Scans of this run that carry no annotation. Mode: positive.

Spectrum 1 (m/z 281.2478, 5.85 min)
83.0854  39
85.1017  39
91.0545  69
98.1084  37
107.0853  55
113.1281  38
121.1010  58
122.1152  35
139.1528  38
152.1140  38
157.1222  38
161.1306  36
193.1248  39
195.1107  40
204.1833  40
259.1031  40
263.2405  100
264.2532  40

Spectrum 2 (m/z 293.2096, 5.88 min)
93.0688  27
95.0839  26
133.0691  13
133.1012  21
149.1010  14
159.1191  14
161.0978  14
173.1326  15
179.1109  13
183.0939  15
198.1018  15
199.1328  15
275.1631  18
276.1770  15
277.1783  31
277.2168  21
291.1931  18
293.2086  100

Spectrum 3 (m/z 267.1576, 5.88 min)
97.0636  17
99.0816  22
109.0994  15
111.1157  17
112.0460  15
120.0894  21
127.1083  14
163.1090  16
184.0830  16
199.1525  16
205.1645  16
221.1841  15
225.1578  20
225.2175  16
249.0866  16
251.1976  15
259.1416  17
267.1564  100

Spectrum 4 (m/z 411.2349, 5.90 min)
97.0637  5
99.0807  4
125.0942  5
166.1701  4
196.9982  4
197.0428  4
197.1349  4
244.1788  5
249.1776  5
283.0872  4
323.2031  4
325.1730  4
358.1158  4
378.2012  6
393.2611  6
409.3096  5
409.3459  5
411.2345  100

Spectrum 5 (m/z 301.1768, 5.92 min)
81.0736  12
97.0989  16
109.1003  11
117.0558  13
125.0974  12
133.0989  16
139.1173  13
155.0880  14
159.1199  19
184.1190  19
186.1387  17
197.1277  25
211.1508  28
253.1942  23
274.2137  12
281.2172  12
299.1980  25
301.1786  100

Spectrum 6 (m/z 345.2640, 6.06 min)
83.0854  87
96.0946  58
97.1009  57
109.1006  81
111.1195  60
113.0605  63
125.1302  82
149.0958  57
157.1209  60
184.0768  60
213.1920  64
233.2341  71
256.2376  74
263.2385  100
283.2278  71
295.2257  72
309.2483  97
326.2698  77

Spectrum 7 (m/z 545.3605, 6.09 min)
109.1048  11
141.0939  9
189.1644  19
218.1436  8
218.1788  7
233.1963  12
234.1383  7
245.1512  9
387.2515  8
388.2262  10
503.3197  9
525.3781  7
528.3047  8
528.3439  7
529.3453  10
542.4399  9
543.3296  15
545.3612  100

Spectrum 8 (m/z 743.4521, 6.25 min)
171.1004  36
227.1278  100
275.2033  28
293.2110  35
307.1916  30
397.2210  38
399.2352  57
415.2294  64
416.2433  24
437.2488  30
569.3228  32
591.3378  24
609.3640  32
707.4259  38
725.4371  27
740.4269  25
741.4366  73
741.9236  27

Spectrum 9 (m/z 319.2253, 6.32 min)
89.0609  54
105.0705  52
107.0881  63
119.0893  63
141.1246  52
146.1061  48
176.0801  49
179.1162  52
189.1369  54
202.0753  55
256.2280  57
263.1865  54
273.2174  71
301.2178  84
302.2113  54
317.2135  65
317.2891  51
319.2249  100

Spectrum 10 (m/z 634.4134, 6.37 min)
125.0946  26
142.0906  33
154.0855  68
227.1298  27
235.1004  25
345.2040  28
391.2480  31
418.2452  26
454.3566  100
455.3544  46
459.2766  31
472.3533  29
473.3564  26
474.2530  31
481.2708  27
493.2419  29
615.4200  26
631.3613  29

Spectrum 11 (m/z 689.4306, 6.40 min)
89.0604  49
125.0964  100
133.0829  81
165.0916  59
177.1113  48
184.0750  51
187.1110  74
209.1591  53
211.1310  46
223.1072  54
227.1319  84
373.2631  46
483.3155  87
653.4058  57
669.4093  45
672.4043  44
687.3739  48
687.4330  93

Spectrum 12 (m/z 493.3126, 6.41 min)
125.0931  7
127.1140  8
155.1067  9
165.0898  6
177.1225  6
193.1221  11
205.1256  7
254.2464  7
322.1639  7
339.2798  7
351.2551  7
355.2935  6
419.1700  8
442.1978  9
476.3422  7
490.8562  6
491.2991  9
493.3126  100

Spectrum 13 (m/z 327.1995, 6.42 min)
83.0836  16
91.0541  28
97.0304  18
111.1178  18
113.0943  16
125.0991  19
147.1219  17
149.0913  20
155.1449  29
171.0087  20
185.0300  20
189.1645  16
235.2032  16
274.2696  16
293.2074  28
297.1284  17
305.1457  17
327.1995  100

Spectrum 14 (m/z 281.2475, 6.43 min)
81.0664  54
83.0861  55
95.0840  51
97.1018  100
109.1008  71
111.0780  60
111.1163  77
123.1146  52
127.0769  45
133.1017  79
139.1455  47
151.1107  53
163.1437  44
169.1210  92
179.1434  79
185.1519  56
199.1665  50
263.2390  93

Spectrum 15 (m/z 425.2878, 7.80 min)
107.0690  7
109.1006  10
133.0863  9
150.1419  8
177.1089  11
179.1802  8
201.0904  9
210.1379  7
239.2430  10
283.2627  21
311.1658  8
332.1784  8
357.0898  8
409.3461  8
422.7421  8
423.2874  12
423.7798  10
425.2877  100

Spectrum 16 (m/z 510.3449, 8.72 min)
101.0625  8
133.0875  9
166.0940  10
210.1141  9
254.1036  11
265.1371  10
267.1571  16
276.1562  18
389.2491  11
447.0886  8
467.3469  8
499.3484  10
499.8539  10
500.3642  11
507.3207  11
507.8880  14
508.3680  10
510.3440  100

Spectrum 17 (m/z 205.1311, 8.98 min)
87.0402  5
122.0691  6
131.9980  3
149.0938  3
160.0891  4
162.1052  4
163.0634  7
163.0950  6
164.1110  4
165.1032  3
172.0723  4
177.9501  3
178.1203  12
179.1228  7
180.1341  4
181.0531  3
188.0940  7
205.1315  100

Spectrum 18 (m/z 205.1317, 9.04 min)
87.0421  8
90.9750  7
101.0565  19
137.9870  4
144.1038  8
146.0893  7
147.0931  6
150.0591  3
158.0782  8
160.0867  9
163.0939  9
164.1206  11
165.1109  7
178.0961  10
178.1210  21
187.0975  7
189.0987  7
205.1306  100

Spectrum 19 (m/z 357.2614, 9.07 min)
83.0891  4
97.1029  3
123.1147  3
157.0127  4
163.0787  3
177.1608  4
189.1616  3
219.0577  3
251.1115  3
261.2165  3
298.1643  3
309.2050  4
311.3411  3
326.7260  3
338.3446  3
355.2801  25
355.3796  6
357.2606  100

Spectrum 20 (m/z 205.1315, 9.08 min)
87.0420  4
101.0584  7
130.0875  14
135.0972  7
141.0892  7
144.0540  4
144.1077  6
145.9596  4
147.0545  5
163.0990  8
164.0907  6
165.1160  6
178.1184  11
187.0937  7
188.0913  7
190.0951  7
196.1274  8
205.1318  100

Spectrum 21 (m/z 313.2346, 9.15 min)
83.0583  3
83.0837  4
98.0317  4
107.0463  5
158.0507  3
176.9835  4
179.1403  4
198.1271  3
198.9563  3
205.1220  3
211.1246  3
240.1324  5
251.1335  3
254.1512  5
294.1581  3
295.1989  4
311.1710  5
313.2353  100

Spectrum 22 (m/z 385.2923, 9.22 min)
101.0984  9
105.0665  8
139.1078  8
211.1476  9
219.1311  9
220.0355  9
228.1058  9
244.0980  10
255.2139  11
292.1021  8
324.3298  9
326.0686  9
350.2031  9
367.3351  9
369.2198  9
383.3145  15
383.4618  9
385.2935  100

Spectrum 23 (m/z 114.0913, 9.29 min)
83.0583  9
97.0852  9
114.0917  100

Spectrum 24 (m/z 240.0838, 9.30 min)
80.9448  33
81.0736  40
90.9788  45
97.1029  34
139.0352  33
154.1363  28
155.0831  29
158.0857  92
172.0995  100
173.0985  48
173.8293  13
175.0870  23
185.0906  36
197.1043  40
221.1517  42
238.1188  27
240.0850  89

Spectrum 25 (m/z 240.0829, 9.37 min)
86.0525  7
87.0438  11
97.1028  25
158.0809  55
160.0890  29
172.0956  100
172.1217  10
172.1556  5
173.0986  17
181.0878  6
183.0944  17
185.1175  34
187.1027  21
198.0878  19
198.1577  7
224.1089  14
240.0855  60

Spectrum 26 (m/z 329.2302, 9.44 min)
96.9188  15
105.0676  15
160.0262  16
195.0775  14
207.1198  15
213.0150  17
224.1358  17
229.1141  23
259.1705  15
267.1541  14
270.1271  15
272.1655  16
284.1820  13
295.1953  15
297.1626  15
312.1518  19
327.2273  17
329.2307  100

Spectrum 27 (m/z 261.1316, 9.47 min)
80.9467  13
160.1145  16
175.1582  14
184.0995  17
186.1186  14
190.1419  16
192.1153  15
197.0877  13
202.0671  12
203.1574  12
207.1401  12
209.1564  15
215.9413  15
216.1575  14
227.1642  17
243.1333  12
244.0641  19
261.1305  100

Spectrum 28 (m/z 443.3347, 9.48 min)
190.1172  11
210.0314  8
214.0087  8
225.1402  8
233.1418  12
254.1007  12
259.0780  8
286.1093  9
295.1649  10
303.1801  10
310.9731  7
329.1888  7
379.2655  8
399.2717  8
440.3760  8
441.1858  13
441.3492  9
443.3351  100

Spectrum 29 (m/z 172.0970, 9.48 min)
87.0440  43
115.0500  25
137.0663  10
172.0953  100

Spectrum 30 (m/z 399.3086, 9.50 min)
83.0836  2
90.0689  2
115.0862  2
162.1407  2
165.0981  2
172.0958  2
183.0165  2
199.0685  3
254.0988  4
296.2997  2
299.1649  2
301.2169  2
329.2408  2
397.1875  2
397.2902  3
397.3296  2
397.3878  2
399.3094  100

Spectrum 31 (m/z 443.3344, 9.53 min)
109.0715  7
172.1140  9
173.0804  7
185.1176  11
217.0848  9
239.9137  11
249.1086  8
257.1103  10
275.0109  7
281.1339  10
314.0584  7
326.2697  8
359.1715  7
399.2435  7
441.1856  7
441.2521  9
441.3548  9
443.3342  100

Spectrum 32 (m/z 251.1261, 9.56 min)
113.0817  9
139.0353  9
151.0837  9
151.1033  12
172.0954  13
175.1187  13
192.0931  11
207.1085  10
207.1314  10
212.0790  8
217.0849  14
232.1229  9
232.1501  10
235.1982  13
236.1107  7
242.0092  13
251.1254  100

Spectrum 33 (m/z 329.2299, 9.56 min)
109.1048  9
161.1045  12
162.9087  10
163.1118  11
184.8852  11
189.1261  9
193.0035  16
226.8496  8
245.8749  9
249.1966  12
263.0867  11
267.1524  9
267.1784  11
287.9043  9
313.0905  9
327.1395  9
327.3731  9
329.2307  100

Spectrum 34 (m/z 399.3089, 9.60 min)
101.0604  3
149.0598  3
152.1533  3
167.0825  3
167.1479  4
205.0792  3
216.0754  3
230.9822  2
231.0577  3
254.0959  2
263.1671  3
299.1639  5
336.3289  3
357.1496  2
383.2321  3
397.2716  5
397.4533  2
399.3072  100

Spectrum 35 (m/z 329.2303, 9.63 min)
90.9769  8
99.0422  7
162.9036  7
167.1070  9
179.2175  8
189.1317  7
191.0723  7
209.1155  7
213.1254  7
244.9967  7
252.1270  6
257.1105  6
262.1139  6
269.0860  6
286.1294  6
309.1632  7
327.2367  6
329.2300  100

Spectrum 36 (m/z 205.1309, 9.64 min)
101.0594  18
130.0881  13
148.0931  5
162.2092  4
162.9062  6
165.0625  7
165.1110  4
177.1186  5
178.1205  10
179.1244  2
187.0949  3
188.1122  5
189.0934  6
190.0981  6
205.1310  100

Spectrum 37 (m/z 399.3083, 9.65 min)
167.0402  2
172.0959  4
173.0858  2
177.1053  2
190.8979  2
239.1570  2
254.1075  2
268.0891  2
300.1348  2
301.1310  2
330.9803  2
341.1811  2
352.3423  2
380.3521  3
383.2794  2
397.1867  2
397.2925  2
399.3080  100

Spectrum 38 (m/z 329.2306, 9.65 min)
103.0791  9
129.0546  13
133.0876  9
143.1084  14
145.0030  11
191.0998  9
209.1162  9
212.0964  9
231.1034  9
234.1537  8
235.8665  8
253.0939  9
261.1011  10
270.1470  12
311.1624  8
327.2115  8
327.3698  10
329.2292  100

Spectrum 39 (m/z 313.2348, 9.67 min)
96.9208  3
97.0637  6
114.0520  3
127.1106  4
130.1636  4
144.0755  5
159.1323  4
171.0906  3
183.0005  4
193.1526  4
214.0988  4
268.1508  3
273.0464  4
279.1575  5
285.2725  4
293.1379  3
294.2638  4
313.2355  100

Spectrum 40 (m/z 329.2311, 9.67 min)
107.0836  9
127.1061  7
155.1004  8
181.1201  7
184.0940  8
185.0771  9
188.1377  7
191.0283  9
191.0638  7
192.1179  10
242.1391  8
268.1964  7
270.1207  8
273.1154  7
285.1214  6
289.1505  7
327.1754  8
329.2297  100

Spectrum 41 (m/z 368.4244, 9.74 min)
101.0685  4
107.0484  4
133.0853  4
135.0049  5
157.1175  5
224.0558  5
230.9855  4
231.0600  9
241.1565  4
252.8852  4
267.2337  4
273.9934  4
324.3315  7
329.2430  4
335.2182  4
350.1953  4
366.2010  6
368.4248  100

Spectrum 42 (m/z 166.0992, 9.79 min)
109.0757  6
123.0751  8
124.0858  86
125.0871  21
148.0912  20
149.1060  13
150.0640  11
166.0996  100

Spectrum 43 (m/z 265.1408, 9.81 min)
95.0451  10
97.0637  10
164.0830  10
165.1108  7
186.1116  9
199.0852  11
207.1227  8
221.1251  4
247.1357  6
248.1744  8
249.1434  22
263.1639  4
265.1419  100

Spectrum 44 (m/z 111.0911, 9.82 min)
89.0042  11
111.0915  100

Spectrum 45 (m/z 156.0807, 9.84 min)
97.0754  11
98.0808  22
112.0754  16
113.0837  11
126.0659  14
129.0747  14
137.9659  11
139.0844  9
139.1195  15
154.0646  9
156.0799  100

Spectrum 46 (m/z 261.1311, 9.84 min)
101.0624  15
125.0968  10
135.0717  7
150.0541  10
152.1165  12
165.1261  11
167.1042  11
173.1378  10
191.0665  11
202.1374  8
204.1037  11
219.1487  7
227.0350  10
227.1698  9
241.1345  9
242.1759  14
259.1992  10
261.1300  100

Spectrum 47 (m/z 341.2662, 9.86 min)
183.1294  9
190.1170  11
197.0846  12
205.0877  20
207.0340  11
217.0789  10
217.1199  11
226.9482  10
261.1842  12
277.0653  10
285.1346  15
299.1227  12
301.1443  10
325.2149  12
339.1457  15
339.2607  11
339.3398  11
341.2655  100

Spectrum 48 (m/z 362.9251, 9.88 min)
90.9784  33
130.0931  14
130.1612  15
137.8656  24
149.9202  16
158.9636  44
160.9732  13
162.0925  16
193.9933  18
226.9514  100
235.1339  19
254.1320  16
263.1284  14
295.0109  13
296.1422  14
361.1461  17
361.1855  13
361.2339  14

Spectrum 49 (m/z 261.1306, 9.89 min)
90.9768  12
109.0631  11
113.1070  12
145.0650  13
158.0731  11
158.9642  12
176.0906  17
184.1342  9
186.1143  10
193.0116  18
208.0736  14
220.1564  17
223.1012  12
232.1196  12
244.1197  17
245.1302  11
259.1864  13
261.1303  100

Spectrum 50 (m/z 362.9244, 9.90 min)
90.9770  26
126.0950  18
158.9632  37
182.1300  24
195.1247  22
226.1134  21
226.9500  100
229.0225  20
231.1696  21
245.1583  19
246.9607  16
293.1291  18
295.0211  21
321.1691  17
323.1995  18
336.1976  17
361.1511  29
361.2015  17

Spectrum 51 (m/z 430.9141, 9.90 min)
87.0420  19
90.9753  23
102.0662  16
158.9654  86
172.1088  17
202.0810  18
226.9508  98
244.9591  16
291.1311  18
297.1969  19
362.9589  15
374.0910  19
395.2771  19
410.2137  16
428.2984  15
429.2406  25
429.2747  16
429.3166  100

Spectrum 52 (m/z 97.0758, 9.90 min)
96.6880  15
97.0757  100
97.1381  10
97.1988  15

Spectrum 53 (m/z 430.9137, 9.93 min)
90.9750  17
99.0916  13
158.9647  64
171.1452  14
192.0958  14
209.1563  16
226.9514  100
236.9882  21
294.9335  17
315.1799  16
362.9288  18
365.1933  15
395.2457  14
399.2476  14
428.2287  17
428.3481  14
429.3181  89
429.3783  14

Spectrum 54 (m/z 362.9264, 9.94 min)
87.0569  14
89.0624  13
90.9747  63
91.9808  17
123.0552  18
130.1000  21
148.9870  15
158.9653  83
162.9188  14
210.1234  13
226.9521  100
227.9578  27
266.2043  16
301.0928  12
318.2154  14
320.1568  13
361.1219  23
361.1950  20

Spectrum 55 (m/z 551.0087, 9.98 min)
115.9592  20
133.9706  26
202.9098  18
260.1442  18
334.8974  21
355.1760  18
509.9854  22
526.0025  25
526.9952  100
527.4970  41
527.9250  19
527.9847  44
528.5020  29
528.9847  33
531.7139  19
537.9907  22
539.0131  22
539.5014  19

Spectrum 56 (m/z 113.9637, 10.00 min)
90.9449  11
90.9861  2
99.0043  5
100.9404  4
101.0103  3
102.0087  8
102.9577  3
103.0081  3
104.0073  4
106.0160  2
110.9563  3
110.9730  4
111.1113  2
113.9635  100

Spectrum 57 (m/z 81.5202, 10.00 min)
75.0136  20
78.9820  17
79.0174  100

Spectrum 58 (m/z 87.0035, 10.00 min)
82.1564  2
87.0042  100

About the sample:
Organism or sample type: Homo sapiens
Mass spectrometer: maXis
Material: house floor surface swab
Title: Amazon urbanization skin and environmental samples
